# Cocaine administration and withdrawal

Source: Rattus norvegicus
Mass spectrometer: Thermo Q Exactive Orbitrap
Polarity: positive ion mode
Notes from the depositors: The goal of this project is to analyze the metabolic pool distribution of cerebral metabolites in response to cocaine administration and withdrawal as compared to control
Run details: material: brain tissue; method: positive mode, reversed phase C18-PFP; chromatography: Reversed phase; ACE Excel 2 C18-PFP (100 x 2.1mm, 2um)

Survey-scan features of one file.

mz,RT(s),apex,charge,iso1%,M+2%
146.2,30,9.3e5,-,-,-
136.9,33,2.5e6,-,-,-
119.1,33,7.0e5,-,-,-
138.0,33,5.2e5,-,-,-
178.8,33,4.1e5,-,-,-
166.1,33,3.6e5,-,-,-
180.9,33,2.2e5,-,-,-
234.8,33,2.2e5,1,27,17
246.9,33,1.8e5,-,-,-
123.0,33,5.5e6,1,15,15
150.9,33,3.3e6,1,16,18
164.8,33,1.3e6,-,-,-
138.9,33,6.7e5,1,5,-
166.9,33,5.8e5,-,-,-
232.8,33,4.4e5,-,-,-
220.8,33,3.0e5,1,21,-
162.9,33,1.5e5,-,-,-
180.0,33,1.3e5,-,-,-
218.8,34,9.8e5,-,-,-
105.1,34,9.0e5,1,13,-
103.3,34,4.7e5,-,-,-
219.9,34,2.7e5,-,-,-
89.3,34,1.7e5,-,-,-
133.1,34,4.6e5,1,17,25
234.0,34,1.8e5,-,-,-
121.1,34,1.8e5,-,-,-
147.1,35,2.5e6,1,9,-
107.1,37,4.7e5,-,-,-
207.0,37,2.8e5,1,22,21
274.9,37,2.4e5,1,8,20
342.8,37,2.0e5,-,-,-
290.9,37,1.5e5,-,-,-
578.7,37,1.4e5,1,29,-
426.8,37,1.4e5,-,-,-
410.7,37,1.3e5,-,-,-
168.9,38,6.5e5,-,-,-
191.0,38,5.7e5,-,-,-
258.9,38,2.4e5,-,-,-
326.8,38,1.7e5,-,-,-
494.7,38,1.6e5,-,-,-
358.8,38,1.5e5,-,-,-
243.0,38,1.4e5,-,-,-
510.7,38,1.4e5,1,27,-
213.2,38,4.2e5,-,-,-
194.1,38,3.2e5,-,-,-
178.2,38,1.6e5,-,-,-
197.2,38,2.6e5,-,-,-
128.1,38,2.1e5,-,-,-
180.0,38,1.5e5,-,-,-
175.2,39,9.5e6,1,8,1
156.2,39,2.3e6,1,7,-
104.2,39,1.4e6,1,9,-
222.1,39,7.6e5,1,9,13
170.2,39,5.9e5,-,-,-
206.1,39,4.5e5,-,-,-
164.1,39,2.2e5,1,14,-
318.2,39,1.5e5,-,-,-
114.2,39,1.4e5,-,-,-
106.1,39,1.8e6,-,-,-
133.1,39,6.0e5,-,-,-
142.1,39,4.5e5,-,-,-
325.0,39,3.5e5,-,-,-
308.9,39,2.7e5,-,-,-
126.2,39,2.2e5,1,10,-
90.1,40,9.8e6,1,4,-
184.1,40,9.4e6,1,6,-
367.2,40,1.4e6,1,11,-
329.9,40,6.7e5,1,16,-
216.1,40,4.0e5,1,12,-
292.9,40,3.5e5,1,11,-
398.9,40,2.5e5,1,16,5
134.2,40,1.9e5,-,-,-
454.7,40,1.6e5,-,-,-
339.1,40,1.4e5,-,-,-
189.3,40,1.3e5,-,-,-
147.1,40,1.1e7,-,-,-
441.2,40,1.7e5,1,20,-
130.2,40,1.5e5,-,-,-
162.2,40,6.2e6,1,10,-
120.2,40,2.5e6,-,-,-
277.1,40,1.9e5,-,-,-
258.2,41,3.8e6,1,11,-
132.2,41,3.1e5,-,-,-
306.9,41,1.9e5,1,14,-
265.1,41,1.8e5,1,19,-
148.1,41,6.9e6,1,7,2
198.1,41,1.2e6,1,9,-
334.8,41,4.2e5,1,13,4
327.6,41,2.5e5,-,-,-
207.8,41,2.5e5,-,-,-
166.1,42,1.6e6,1,8,7
121.2,42,9.5e5,1,5,-
169.2,42,5.4e5,-,-,-
170.1,42,5.3e5,1,11,4
248.1,42,2.3e5,1,12,5
350.0,42,2.2e5,1,17,14
357.0,42,1.9e5,1,19,-
202.0,42,1.9e5,-,-,-
367.8,42,1.7e5,1,20,10
118.2,42,1.6e5,-,-,-
194.9,42,1.4e5,-,-,-
349.2,42,1.3e5,-,-,-
285.2,42,3.6e5,-,-,-
205.2,42,2.9e5,-,-,-
309.1,42,2.8e5,-,-,-
465.7,42,2.1e5,1,16,-
241.1,42,1.6e5,1,15,7
285.9,42,1.4e6,1,10,4
278.9,42,9.7e5,1,9,-
472.7,42,1.3e5,1,25,13
146.2,43,4.1e5,-,-,-
538.6,43,1.9e5,1,18,7
153.0,43,3.7e5,-,-,-
131.0,43,2.5e5,-,-,-
310.1,43,1.6e5,1,18,-
191.0,44,1.1e6,1,4,2
440.9,44,9.7e5,1,14,5
782.8,44,7.2e5,1,27,10
99.1,44,3.8e5,1,3,-
173.1,44,3.4e5,-,-,-
360.0,44,2.6e5,1,19,-
325.0,44,1.9e5,-,-,-
93.1,44,1.3e7,1,4,1
124.9,44,1.3e6,1,6,22
104.2,44,1.2e6,1,7,-
110.3,44,9.2e5,-,-,-
684.8,44,6.3e5,1,29,9
203.2,44,5.8e5,1,19,-
782.1,44,1.9e5,-,-,-
111.0,44,1.3e6,1,5,-
185.0,44,1.0e6,-,-,-
514.8,44,3.0e5,1,15,6
342.8,44,1.6e5,-,-,-
207.8,45,2.5e5,1,12,-
222.0,45,2.0e5,-,-,-
116.1,45,1.7e7,1,6,-
230.9,45,4.5e5,1,12,-
207.7,45,2.4e5,1,12,4
457.8,45,1.9e5,-,-,-
352.9,47,1.9e5,1,18,6
118.1,48,1.9e5,-,-,-
508.9,48,5.9e5,1,24,6
272.0,48,5.6e5,1,14,4
758.7,49,5.5e5,1,21,9
602.8,49,1.8e5,1,26,8
175.2,49,1.4e6,1,9,-
486.8,49,5.7e5,1,16,4
522.0,50,7.4e5,1,21,6
504.7,50,7.2e5,1,17,5
255.0,51,2.2e6,1,11,2
150.1,53,1.1e6,1,10,6
666.9,54,9.4e5,1,33,9
683.9,54,6.3e5,1,25,7
666.2,54,3.1e5,-,-,-
278.1,55,7.1e5,1,14,4
160.2,55,4.0e5,1,10,-
102.2,55,2.0e5,-,-,-
416.8,56,2.0e5,1,12,4
136.1,56,1.9e5,1,14,-
433.9,56,1.8e5,1,17,8
174.2,57,1.5e5,-,-,-
257.1,57,1.4e5,1,12,9
666.8,57,7.2e5,1,29,8
683.9,57,4.6e5,1,26,8
666.2,57,1.7e5,-,-,-
784.0,58,6.9e5,1,20,8
234.8,58,9.7e5,1,10,2
209.8,58,2.8e5,1,9,-
118.1,59,2.6e7,1,5,1
234.2,59,1.7e5,-,-,-
146.1,59,7.9e5,1,8,-
244.0,59,5.2e5,1,12,-
486.9,59,1.5e5,1,18,-
828.1,62,2.6e5,-,-,-
130.2,62,2.4e5,1,16,-
189.1,63,2.5e5,1,16,-
828.8,64,1.1e6,1,31,-
846.0,64,6.8e5,1,30,12
256.2,65,1.6e5,1,13,5
170.1,65,7.9e6,1,8,1
338.8,65,1.4e5,1,22,-
998.1,66,4.0e5,1,35,7
130.2,66,2.8e5,-,-,-
996.5,66,1.3e5,1,51,-
169.1,67,1.4e6,-,-,-
185.0,67,1.7e5,-,-,-
124.1,67,1.4e6,-,-,-
336.9,67,5.5e5,1,15,-
504.5,67,3.4e5,1,13,-
672.4,67,3.1e5,1,29,6
153.1,68,2.3e7,1,6,4
304.8,68,1.7e5,1,12,18
488.5,68,2.4e5,1,18,-
656.2,68,2.0e5,-,-,-
150.1,69,4.5e6,1,8,-
198.1,69,8.0e5,1,11,-
990.8,69,4.6e5,1,43,-
280.1,69,4.2e6,1,12,6
123.1,69,3.9e5,-,-,-
137.1,70,8.9e5,1,7,-
114.2,70,8.1e5,1,10,-
230.1,70,2.0e5,1,16,6
166.1,70,2.3e5,-,-,-
139.0,71,1.9e5,-,-,-
666.4,74,1.7e5,1,51,-
658.6,74,1.4e5,1,32,-
658.0,74,3.4e5,-,-,-
747.8,75,3.4e5,-,-,-
316.2,75,3.1e5,-,-,-
739.1,75,6.9e5,1,9,-
756.4,75,1.6e5,1,19,20
837.3,75,1.4e5,-,-,-
820.0,76,8.8e5,1,37,2
829.3,76,3.2e5,-,-,-
901.5,76,8.3e5,1,13,-
909.5,76,2.7e5,-,-,-
202.2,76,2.5e5,1,14,-
910.2,76,1.8e5,1,35,-
901.0,77,4.9e5,1,23,-
990.6,77,1.6e5,1,58,-
153.1,77,1.0e6,1,6,-
124.1,77,5.8e5,-,-,-
259.1,77,4.6e5,1,11,-
139.0,77,3.1e5,1,10,-
312.1,77,2.4e5,1,18,7
981.9,77,2.3e5,-,-,-
107.1,77,3.6e5,1,6,3
391.0,77,1.6e5,1,23,-
221.1,77,1.4e5,-,-,-
330.6,78,1.9e5,-,-,-
332.1,78,1.8e5,1,17,-
225.1,78,5.1e6,1,11,2
241.2,78,3.5e5,1,12,3
353.6,78,3.5e5,1,17,5
162.0,78,2.5e5,-,-,-
223.1,78,2.1e5,-,-,-
348.1,78,2.1e5,1,11,4
130.1,79,7.4e5,1,8,-
288.8,79,2.1e5,1,18,-
147.0,79,2.0e5,-,-,-
233.2,80,4.7e5,1,16,4
374.1,80,2.4e5,-,-,-
488.8,80,4.6e5,1,19,5
186.1,81,6.8e6,1,9,1
429.8,81,8.4e5,1,19,5
429.1,81,2.8e5,-,-,-
375.0,81,2.2e5,1,20,-
222.2,81,1.4e5,-,-,-
245.1,81,1.3e6,1,13,2
182.1,81,1.1e6,1,12,3
190.1,81,1.9e5,-,-,-
326.1,81,1.4e5,1,19,9
118.2,82,5.3e5,-,-,-
196.1,83,6.9e5,1,10,-
174.2,83,1.9e5,-,-,-
119.1,83,1.0e6,1,6,-
238.1,83,9.4e5,1,12,-
136.1,83,5.5e5,1,10,-
150.9,83,2.9e5,-,-,-
245.2,84,2.1e5,-,-,-
181.1,84,2.0e5,-,-,-
386.0,84,2.4e5,1,27,11
102.2,84,2.1e5,-,-,-
145.2,85,1.7e5,-,-,-
164.1,85,1.5e5,-,-,-
135.1,86,1.7e5,-,-,-
152.1,86,1.7e5,-,-,-
468.4,87,3.5e5,1,15,-
268.2,87,1.7e5,1,15,-
423.9,87,1.5e5,1,22,-
538.0,88,2.6e5,1,29,-
406.8,88,1.4e5,1,21,-
132.1,88,2.6e7,1,6,1
262.8,88,8.4e5,1,18,2
252.1,88,2.0e5,-,-,-
276.1,88,1.8e5,1,15,-
262.1,88,2.2e5,-,-,-
86.2,88,1.4e5,-,-,-
284.0,90,1.7e6,1,13,2
269.0,90,3.7e6,1,11,2
536.8,90,2.6e6,1,22,5
551.8,90,7.7e5,1,24,-
698.8,90,2.0e5,1,20,8
402.7,91,1.3e6,1,21,-
402.0,91,2.1e5,-,-,-
135.1,91,2.8e7,1,7,1
399.8,91,3.5e5,-,-,-
89.3,91,1.3e5,-,-,-
265.8,92,1.1e6,1,15,-
265.1,92,2.1e5,-,-,-
132.2,92,2.3e7,1,6,-
262.9,92,5.4e5,1,15,-
262.2,92,1.6e5,-,-,-
159.1,94,5.0e5,1,11,-
126.1,95,4.2e5,1,12,-
212.0,96,2.2e5,-,-,-
194.1,96,1.5e5,-,-,-
294.1,96,2.7e6,1,14,3
180.2,96,6.4e5,1,18,5
288.1,97,3.7e5,1,16,-
371.1,98,7.4e5,1,19,4
285.0,98,3.3e5,1,14,-
183.1,100,2.8e5,-,-,-
198.1,101,3.0e5,1,18,-
285.0,101,2.2e5,1,14,-
209.1,104,1.2e7,1,11,1
298.0,104,1.7e5,1,17,-
290.1,108,1.6e5,1,16,-
413.9,111,1.7e5,1,19,9
239.1,111,1.3e5,1,17,-
360.1,111,3.7e5,1,16,-
174.2,112,2.6e7,1,8,1
347.0,112,6.5e5,1,19,3
346.2,112,1.8e5,-,-,-
172.3,112,1.7e5,-,-,-
247.2,113,2.3e5,1,14,-
338.9,113,1.5e5,1,31,-
330.2,113,1.5e5,-,-,-
166.1,113,2.6e7,1,9,1
330.8,113,9.4e5,1,18,3
198.1,114,3.7e6,1,9,1
362.7,114,2.4e5,1,15,-
441.6,114,1.4e5,1,21,16
225.1,114,1.3e5,-,-,-
328.1,116,1.5e6,1,18,-
360.2,116,2.8e5,-,-,-
428.7,117,2.3e5,-,-,-
520.0,118,7.4e5,1,24,7
343.1,118,1.4e5,1,29,-
269.1,118,1.0e6,1,13,6
196.0,118,4.0e5,-,-,-
150.1,120,1.7e5,-,-,-
133.1,120,1.6e5,-,-,-
96.0,121,2.1e5,-,-,-
451.6,121,1.6e5,1,9,5
220.1,122,4.5e6,1,9,1
438.7,122,3.6e5,-,-,-
460.9,122,2.1e5,1,24,15
384.2,123,2.3e5,1,20,-
473.4,123,2.3e5,-,-,-
358.0,124,2.6e6,1,18,3
374.9,124,1.1e6,1,20,5
714.9,124,9.5e5,1,31,-
374.2,124,1.9e5,-,-,-
316.3,124,1.7e5,1,15,-
578.6,124,1.4e5,-,-,-
342.0,124,1.8e5,1,12,10
386.2,124,1.6e5,1,14,-
189.2,125,1.6e5,1,19,-
439.0,126,2.0e5,-,-,-
238.2,127,1.3e5,-,-,-
469.4,128,1.6e6,-,-,-
625.5,128,9.1e5,-,-,-
375.8,128,4.2e5,-,-,-
357.9,129,2.3e5,1,23,-
403.2,129,1.6e5,1,29,7
162.1,129,2.2e5,-,-,-
316.2,130,1.4e5,1,23,-
227.2,131,2.1e5,1,19,-
367.1,132,8.8e5,1,21,4
210.1,133,1.6e7,1,12,2
419.0,133,5.4e5,1,31,9
405.0,133,3.6e5,1,31,6
418.3,133,2.1e5,-,-,-
209.2,133,1.8e6,-,-,-
196.1,133,9.7e5,1,11,-
413.9,134,3.9e5,1,31,-
399.9,134,3.1e5,1,30,9
413.2,134,1.7e5,-,-,-
205.1,134,3.3e7,1,11,1
471.9,134,4.9e5,1,6,-
188.2,134,2.4e5,1,16,-
707.5,134,1.6e5,-,-,-
706.9,134,1.5e5,1,29,-
408.9,134,2.0e6,1,23,6
288.2,134,2.0e5,1,16,4
256.0,135,3.0e5,1,16,-
431.2,136,1.8e5,-,-,-
464.9,137,8.0e5,-,-,-
316.2,138,1.6e5,1,20,-
459.6,139,1.7e5,-,-,-
508.0,141,2.2e5,-,-,-
130.2,142,3.2e6,1,9,-
95.6,142,1.3e5,-,-,-
225.9,142,1.3e5,-,-,-
146.2,145,1.4e5,-,-,-
96.1,145,2.7e5,-,-,-
813.6,148,1.5e5,-,-,-
114.1,148,4.5e5,1,12,-
300.1,148,3.7e5,1,15,-
597.1,148,1.6e5,-,-,-
596.2,149,2.1e5,-,-,-
440.3,150,3.0e5,1,5,-
436.0,151,2.9e5,-,-,-
653.1,151,1.5e5,1,23,-
469.6,152,1.3e6,-,-,-
703.7,152,5.2e5,1,19,6
227.2,152,3.7e5,1,18,-
197.1,153,8.2e5,-,-,-
198.1,153,2.6e5,-,-,-
